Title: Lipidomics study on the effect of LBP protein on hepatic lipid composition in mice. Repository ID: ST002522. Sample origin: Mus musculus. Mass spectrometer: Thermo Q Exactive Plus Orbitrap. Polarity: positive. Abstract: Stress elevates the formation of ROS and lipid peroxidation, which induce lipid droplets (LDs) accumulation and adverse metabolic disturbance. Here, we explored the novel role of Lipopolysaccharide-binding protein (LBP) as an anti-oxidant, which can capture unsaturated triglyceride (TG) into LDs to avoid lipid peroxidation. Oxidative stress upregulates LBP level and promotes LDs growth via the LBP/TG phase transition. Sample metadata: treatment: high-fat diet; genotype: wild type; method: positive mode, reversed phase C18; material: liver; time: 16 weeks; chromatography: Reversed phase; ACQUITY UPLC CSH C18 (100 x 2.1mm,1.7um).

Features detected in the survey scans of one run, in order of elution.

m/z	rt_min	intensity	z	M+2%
201.1361	8.01	1.4e5	-	-
490.8191	8.01	1.4e5	-	-
873.7320	8.01	1.3e5	-	-
267.2331	8.01	1.3e5	-	-
236.1685	8.01	1.1e5	-	-
551.5060	8.01	1.1e5	-	-
295.9577	8.01	1.1e5	-	-
586.5432	8.01	1.0e5	-	-
752.5240	8.04	7.2e5	1	-
738.5088	8.04	1.4e5	-	-
239.2015	8.04	1.1e5	-	-
270.2155	8.04	1.1e5	-	-
575.5058	8.06	2.5e6	1	-
857.5188	8.06	1.6e6	1	-
835.5363	8.06	1.3e6	1	13
806.5002	8.06	1.1e6	1	-
879.5010	8.06	5.7e5	1	-
828.4804	8.06	4.4e5	1	-
873.4849	8.06	1.8e5	-	-
947.4867	8.06	1.6e5	1	-
822.4646	8.06	1.6e5	1	-
880.5899	8.08	3.3e5	1	-
570.4599	8.08	1.4e5	-	-
429.3745	8.08	1.1e5	-	-
844.4460	8.08	1.1e5	-	-
792.5572	8.10	2.4e6	1	15
814.5389	8.10	3.1e5	-	-
850.2548	8.13	1.1e6	1	73
832.5132	8.15	1.2e5	-	-
876.8041	8.17	2.6e6	1	-
856.5880	8.17	1.7e6	1	-
878.5780	8.17	1.6e6	1	-
852.8041	8.17	1.1e6	1	-
601.5221	8.17	8.9e5	1	-
883.5343	8.17	6.9e5	1	-
861.5523	8.17	5.0e5	1	-
794.5125	8.17	4.2e5	-	-
215.1290	8.17	1.3e5	-	-
265.1808	8.17	1.2e5	-	-
836.4979	8.17	9.8e4	-	-
896.5423	8.20	2.7e6	1	13
201.6398	8.20	1.9e6	2	-
829.0564	8.20	1.1e6	-	-
201.8906	8.20	9.8e5	-	-
810.5304	8.20	7.3e5	1	-
711.5441	8.20	7.0e5	1	-
865.6214	8.20	6.3e5	1	-
850.6103	8.20	5.7e5	-	-
890.5242	8.20	5.7e5	1	-
201.8967	8.20	4.9e5	-	-
301.5424	8.20	4.4e5	-	-
864.6266	8.20	4.1e5	-	-
964.5297	8.20	3.5e5	1	-
913.5302	8.20	3.5e5	-	-
926.5232	8.20	2.9e5	-	-
817.5621	8.20	2.0e5	-	-
207.1356	8.20	2.0e5	-	-
219.1753	8.20	1.4e5	-	-
427.3800	8.20	1.3e5	-	-
844.5282	8.22	2.7e6	1	35
818.5721	8.22	1.5e6	1	22
201.6459	8.22	9.7e5	-	-
721.5880	8.22	5.0e5	1	-
422.7634	8.22	3.7e5	-	-
886.5128	8.22	3.0e5	1	100
815.5462	8.22	3.0e5	-	-
958.5116	8.22	3.0e5	-	-
906.4971	8.22	2.9e5	-	-
948.5032	8.22	2.9e5	-	-
834.5304	8.22	2.4e5	-	-
974.4858	8.22	1.7e5	-	-
237.2223	8.22	1.4e5	-	-
239.1651	8.22	1.3e5	-	-
209.1180	8.22	1.2e5	-	-
328.2581	8.22	1.2e5	-	-
259.1549	8.22	1.1e5	-	-
281.2124	8.22	1.1e5	-	-
388.2556	8.22	1.1e5	-	-
802.5392	8.24	2.2e6	1	-
870.5270	8.24	3.6e5	-	-
818.5131	8.24	3.3e5	-	-
840.5536	8.24	2.5e5	-	-
804.0472	8.24	2.1e5	-	-
840.5104	8.24	1.5e5	-	-
217.1961	8.24	1.1e5	-	-
221.1545	8.24	1.0e5	-	-
538.1659	8.26	2.5e5	-	-
243.1601	8.26	1.1e5	-	-
876.8043	8.29	1.8e6	-	-
852.8048	8.29	7.5e5	-	-
760.4900	8.29	7.2e5	1	-
878.8154	8.29	5.3e5	-	-
842.5941	8.29	3.2e5	1	-
762.5102	8.31	2.6e6	1	-
874.7892	8.31	1.1e6	-	-
902.8195	8.31	5.8e5	-	-
824.7735	8.31	3.5e5	-	-
904.8340	8.31	3.3e5	-	-
764.5484	8.36	1.4e6	1	-
575.5058	8.36	1.4e6	1	-
878.5778	8.36	1.3e6	1	17
601.5220	8.36	1.0e6	1	-
769.5027	8.36	8.2e5	1	-
883.5360	8.36	6.4e5	1	-
861.5523	8.36	4.7e5	-	-
747.5201	8.36	4.0e5	1	-
791.4841	8.36	3.2e5	-	-
810.5800	8.36	2.8e5	-	-
905.5165	8.36	2.8e5	-	-
512.4179	8.36	1.1e5	-	-
718.5424	8.38	1.1e5	-	-
856.5879	8.41	1.5e6	1	-
872.5419	8.41	1.3e6	1	17
820.5286	8.41	8.7e5	1	34
866.5258	8.41	2.7e5	-	-
862.5122	8.41	2.4e5	1	41
940.5300	8.41	2.1e5	1	-
805.0562	8.41	2.0e5	-	-
841.6232	8.41	1.9e5	-	-
924.5048	8.41	1.8e5	1	-
840.6247	8.41	1.8e5	-	-
410.7635	8.41	1.8e5	-	-
934.5120	8.41	1.7e5	-	-
826.6023	8.41	1.6e5	1	-
889.5302	8.41	1.4e5	-	-
882.4978	8.41	1.4e5	-	-
902.5221	8.41	1.3e5	-	-
873.7345	8.41	1.1e5	-	-
790.5325	8.43	5.5e5	1	-
750.5095	8.43	4.9e5	1	26
824.5835	8.43	1.0e5	-	-
719.5733	8.45	2.4e5	-	-
604.5003	8.45	1.8e5	-	-
887.5669	8.45	1.1e5	-	-
228.1059	8.45	1.1e5	-	-
876.8043	8.47	2.4e6	1	-
874.7890	8.47	1.6e6	1	-
852.8045	8.47	8.8e5	1	-
890.5785	8.47	8.6e5	1	18
902.8199	8.47	7.1e5	1	-
850.7885	8.47	5.8e5	1	-
895.5341	8.47	5.8e5	-	-
613.5222	8.47	5.5e5	1	-
880.8354	8.47	5.2e5	1	-
824.7735	8.47	5.0e5	-	-
904.8345	8.47	4.7e5	1	-
904.5940	8.47	3.9e5	1	25
814.5418	8.47	2.7e5	1	-
736.4924	8.47	2.4e5	1	-
909.5495	8.47	2.3e5	1	-
627.5381	8.47	2.0e5	-	-
917.5141	8.47	1.8e5	-	-
882.7643	8.47	1.8e5	1	-
846.7569	8.47	1.7e5	-	-
857.7603	8.47	1.6e5	1	-
829.7285	8.47	1.3e5	-	-
880.7485	8.47	1.1e5	-	-
855.7447	8.47	9.8e4	-	-
854.5707	8.50	1.1e6	1	-
714.5104	8.50	1.0e6	1	13
452.5207	8.50	2.0e5	-	-
922.5591	8.50	1.7e5	-	-
870.5439	8.50	1.7e5	-	-
786.5062	8.52	1.4e6	1	-
808.4865	8.52	5.6e5	1	-
882.5994	8.52	1.6e5	1	-
870.4610	8.52	1.1e5	-	-
339.2907	8.54	1.0e6	1	-
792.5793	8.54	7.5e5	1	-
858.5898	8.54	4.4e5	1	-
797.5341	8.54	4.3e5	-	-
775.5529	8.54	3.9e5	-	-
816.5524	8.54	3.1e5	-	-
776.5238	8.54	2.7e5	1	-
819.5161	8.54	2.0e5	-	-
794.5731	8.57	2.1e6	1	14
738.5104	8.57	9.6e5	1	-
760.4908	8.57	1.8e5	-	-
301.1420	8.57	1.1e5	-	-
232.1170	8.57	9.9e4	-	-
835.5894	8.59	5.0e5	1	-
839.5328	8.59	2.6e5	-	-
914.5165	8.59	1.9e5	-	-
794.5135	8.61	5.2e5	1	-
815.6070	8.61	1.1e5	-	-
840.5062	8.61	1.1e5	-	-
874.7890	8.64	2.1e6	-	-
852.8036	8.64	1.2e6	-	-
880.8348	8.64	6.6e5	-	-
824.7733	8.64	6.5e5	-	-
767.5426	8.64	3.1e5	-	-
846.5302	8.66	1.4e6	-	-
806.1598	8.68	2.3e6	1	-
1271.3117	8.68	1.5e6	-	-
422.7631	8.68	1.1e6	-	-
891.5248	8.68	6.1e5	-	-
207.1408	8.68	5.7e5	-	-
1634.6210	8.70	2.3e6	-	-
825.5437	8.70	2.0e6	2	-
1220.3474	8.70	1.8e6	2	-
1639.6017	8.70	1.5e6	1	-
1229.3335	8.70	1.2e6	-	-
850.6104	8.70	1.2e6	-	-
651.5384	8.72	2.2e6	1	-
740.5260	8.72	2.0e6	-	-
926.5228	8.72	9.1e5	-	-
859.5412	8.72	8.4e5	2	-
890.5247	8.75	1.2e6	-	-
898.5469	8.75	9.9e5	-	-
207.1356	8.75	7.3e5	-	-
922.5569	8.81	1.9e6	1	-
208.1498	8.81	1.7e6	-	-
877.8060	8.81	1.1e6	-	-
208.4005	8.81	1.0e6	-	-
611.1878	8.81	5.9e5	-	-
824.7736	8.81	5.3e5	-	-
208.1435	8.83	2.6e6	2	-
1664.1690	8.83	2.4e6	1	49
1638.1500	8.83	2.4e6	1	56
741.5297	8.83	1.7e6	1	-
208.3944	8.83	1.4e6	-	-
790.5389	8.83	1.2e6	1	-
355.2854	8.83	3.6e5	-	-
279.0942	8.83	3.5e5	-	-
235.2065	8.83	3.0e5	-	-
392.2889	8.83	2.6e5	-	-
309.2069	8.83	2.5e5	-	-
384.3353	8.83	2.2e5	-	-
1536.1598	8.85	1.1e6	-	-
1509.1437	8.85	1.0e6	1	-
728.5226	8.85	8.3e5	-	-
792.5935	8.85	6.0e5	1	-
816.5450	8.85	5.9e5	-	-
327.2538	8.85	5.2e5	-	-
823.5292	8.85	4.4e5	-	-
338.3425	8.85	3.4e5	-	-
752.5263	8.87	1.7e6	1	-
584.5629	8.87	3.6e5	-	-
255.2327	8.87	2.5e5	-	-
1672.0869	8.90	7.2e5	1	-
862.6269	8.90	5.7e5	-	-
209.1332	8.90	5.6e5	-	-
419.3170	8.90	4.5e5	-	-
209.1394	8.90	3.8e5	-	-
274.2747	8.90	3.8e5	-	-
283.1914	8.90	2.7e5	-	-
885.6152	8.90	2.3e5	-	-
880.5111	8.92	1.4e6	1	-
714.5099	8.92	9.6e5	1	-
874.4954	8.92	7.0e5	1	-
814.5385	8.92	6.6e5	1	-
902.4924	8.92	5.1e5	-	-
896.4778	8.92	3.6e5	-	-
288.9227	8.92	3.1e5	-	-
577.5211	8.94	1.6e6	1	-
502.4123	8.94	2.2e5	-	-
226.9523	8.94	1.9e5	-	-
877.8077	8.97	1.3e6	1	-
850.7883	8.97	7.1e5	-	-
853.8068	8.97	6.0e5	-	-
282.2800	8.97	3.7e5	-	-
518.4071	8.97	1.8e5	-	-
858.6016	8.98	2.7e6	-	-
299.2590	8.98	7.4e5	-	-
932.6240	9.01	2.2e6	1	-
341.3058	9.02	1.8e6	-	-
1774.1264	9.02	1.8e6	1	-
226.1513	9.05	1.8e6	-	-
794.0612	9.05	1.6e6	-	-
226.1451	9.05	1.5e6	-	-
783.1720	9.05	1.5e6	-	-
840.6242	9.05	1.1e6	-	-
263.2379	9.05	8.2e5	-	-
826.6086	9.06	2.0e6	-	-
988.6894	9.06	1.6e6	-	-
783.9958	9.06	1.4e6	-	-
1572.1026	9.10	2.6e6	1	52
202.4003	9.12	1.6e6	-	-
790.5771	9.19	1.7e6	1	-
1548.0996	9.21	1.5e6	1	-
301.5458	9.23	2.6e6	-	-
299.2591	9.23	1.1e6	-	-
798.5304	9.23	7.9e5	-	-
398.7636	9.23	6.6e5	-	-
203.1337	9.23	6.1e5	-	-
1148.3453	9.25	1.5e6	2	-
1527.1224	9.25	1.4e6	2	-
777.5463	9.25	1.2e6	2	-
859.6913	9.25	8.8e5	-	-
281.2484	9.25	6.9e5	-	-
848.5421	9.26	2.6e6	1	-
836.6073	9.26	2.1e6	-	-
802.6087	9.26	1.4e6	-	-
282.2798	9.26	7.3e5	-	-
842.5707	9.31	9.8e5	-	-
793.5595	9.33	1.6e6	2	-
1568.1672	9.33	1.6e6	1	-
1498.0881	9.33	1.4e6	1	55
722.5583	9.33	1.4e6	1	-
700.5763	9.33	1.4e6	-	-
874.5574	9.33	1.3e6	1	-
727.5755	9.33	7.7e5	-	-
690.5087	9.33	7.2e5	1	-
1546.0859	9.35	1.7e6	1	-
795.5763	9.35	9.3e5	-	-
1552.0608	9.35	8.4e5	1	-
1522.0823	9.35	7.7e5	-	-
730.5440	9.35	6.3e5	-	-
1520.0714	9.35	6.1e5	-	-
703.5782	9.35	3.9e5	-	-
846.6041	9.35	3.7e5	-	-
419.3173	9.35	3.6e5	-	-
274.2750	9.35	3.5e5	-	-
309.2071	9.35	2.6e5	-	-
1194.8233	9.37	1.6e6	1	-
778.4807	9.37	1.5e6	1	-
1502.0243	9.37	1.5e6	1	58
599.5065	9.37	1.5e6	1	-
788.5479	9.37	9.5e5	-	-
828.6277	9.37	8.6e5	1	-
841.6458	9.37	8.4e5	1	-
827.6311	9.37	6.1e5	-	-
816.5546	9.37	5.5e5	-	-
1222.8523	9.37	4.2e5	1	-
1525.0085	9.37	4.2e5	-	-
824.4773	9.37	4.0e5	-	-
733.5611	9.39	3.7e5	-	-
1569.0696	9.39	3.3e5	-	-
300.1457	9.39	3.2e5	-	-
1571.0843	9.39	2.7e5	-	-
909.5489	9.39	2.0e5	-	-
1506.0577	9.42	1.6e6	1	45
1528.0397	9.42	6.1e5	1	74
685.2080	9.42	3.6e5	-	-
502.4125	9.42	2.8e5	-	-
820.5303	9.42	2.7e5	-	-
829.5580	9.42	2.5e5	-	-
876.8047	9.44	1.4e6	1	-
430.3820	9.44	1.3e6	1	-
852.8040	9.44	7.2e5	1	-
902.8207	9.44	5.6e5	-	-
429.3743	9.44	5.6e5	-	-
880.8356	9.44	5.0e5	-	-
824.7729	9.44	3.4e5	-	-
905.8379	9.44	2.4e5	-	-
818.6092	9.46	2.3e6	1	-
810.5062	9.46	1.9e6	1	-
1554.0548	9.46	1.7e6	1	48
804.4959	9.46	1.6e6	1	-
625.5219	9.46	1.1e6	1	-
850.4944	9.46	6.2e5	-	-
853.6467	9.46	4.6e5	-	-
1578.0638	9.46	4.6e5	-	-
872.4767	9.46	4.3e5	-	-
878.4924	9.46	4.1e5	-	-
717.5936	9.48	2.1e6	1	-
1574.1209	9.48	1.7e6	1	-
846.5441	9.48	1.5e6	1	-
603.5375	9.48	1.5e6	1	-
391.2857	9.48	9.5e5	1	-
1596.1008	9.48	8.1e5	-	-
930.6107	9.48	7.9e5	1	-
775.5519	9.48	4.9e5	1	-
1598.1099	9.48	3.9e5	-	-
653.5541	9.48	3.6e5	-	-
852.6240	9.48	3.2e5	-	-
739.5752	9.48	2.8e5	-	-
911.5654	9.50	2.0e6	1	24
202.1436	9.50	1.5e6	-	-
1550.1204	9.50	1.4e6	1	49
202.1496	9.50	9.7e5	-	-
202.3945	9.50	7.4e5	-	-
1572.1020	9.50	7.3e5	1	-
263.2380	9.50	5.9e5	-	-
202.4004	9.50	4.6e5	-	-
837.6119	9.50	3.9e5	-	-
311.2228	9.50	3.6e5	-	-
860.6190	9.50	3.5e5	-	-
339.2905	9.50	2.9e5	-	-
269.2485	9.50	1.9e5	-	-
278.2206	9.50	1.5e5	-	-
1592.1635	9.52	2.3e6	1	-
828.6253	9.52	1.2e6	1	-
791.5418	9.52	1.1e6	-	-
656.5286	9.52	4.7e5	-	-
342.3099	9.52	2.2e5	-	-
265.2172	9.52	1.5e5	-	-
807.0722	9.55	2.3e6	1	-
874.5576	9.55	2.2e6	1	16
1500.1045	9.55	1.2e6	1	-
1590.1493	9.55	1.1e6	1	-
795.5780	9.55	8.5e5	2	-
843.6376	9.55	6.0e5	-	-
868.5388	9.55	5.1e5	-	-
411.7713	9.55	5.1e5	-	-
280.1635	9.55	5.0e5	-	-
301.5397	9.55	4.9e5	-	-
201.6394	9.55	4.8e5	-	-
267.1965	9.55	4.4e5	-	-
575.5055	9.55	4.3e5	-	-
